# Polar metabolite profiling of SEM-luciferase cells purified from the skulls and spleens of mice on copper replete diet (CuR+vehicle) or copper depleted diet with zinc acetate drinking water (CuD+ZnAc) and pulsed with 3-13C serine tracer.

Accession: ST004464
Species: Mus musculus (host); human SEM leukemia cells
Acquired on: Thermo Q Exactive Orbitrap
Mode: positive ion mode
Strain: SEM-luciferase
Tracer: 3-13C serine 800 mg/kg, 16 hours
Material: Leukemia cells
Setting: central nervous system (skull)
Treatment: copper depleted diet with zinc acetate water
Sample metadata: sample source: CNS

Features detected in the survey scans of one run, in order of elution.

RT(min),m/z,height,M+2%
15.88,124.075,6.2e4,-
15.90,258.199,8.6e4,-
15.90,614.450,6.8e4,-
15.92,188.091,6.9e4,-
15.92,226.068,6.0e4,-
15.95,325.207,8.7e4,-
15.95,366.281,8.7e4,-
15.95,350.289,8.3e4,-
15.95,123.116,8.1e4,-
15.95,506.224,8.0e4,-
15.95,284.212,7.8e4,-
15.95,297.949,7.4e4,-
15.95,344.300,6.8e4,-
15.95,173.132,6.8e4,-
15.95,296.247,6.1e4,-
15.97,316.271,8.6e4,-
15.97,184.096,8.1e4,-
15.97,252.117,6.2e4,-
15.99,324.276,7.7e4,-
15.99,238.103,7.1e4,-
15.99,191.052,6.4e4,-
16.01,709.758,1.4e5,-
16.03,798.967,1.6e5,-
16.03,399.373,1.2e5,-
16.03,217.188,1.2e5,-
16.03,229.175,8.5e4,-
16.03,272.214,6.8e4,-
16.03,115.086,6.4e4,-
16.05,273.246,5.1e5,-
16.05,296.034,2.4e5,-
16.05,284.187,1.1e5,-
16.05,397.357,9.9e4,-
16.05,256.148,8.7e4,-
16.05,163.147,7.2e4,-
16.05,216.120,6.8e4,-
16.05,218.136,6.4e4,-
16.05,121.101,6.3e4,-
16.11,254.205,8.3e4,-
16.15,384.291,6.6e4,-
16.15,182.117,6.4e4,-
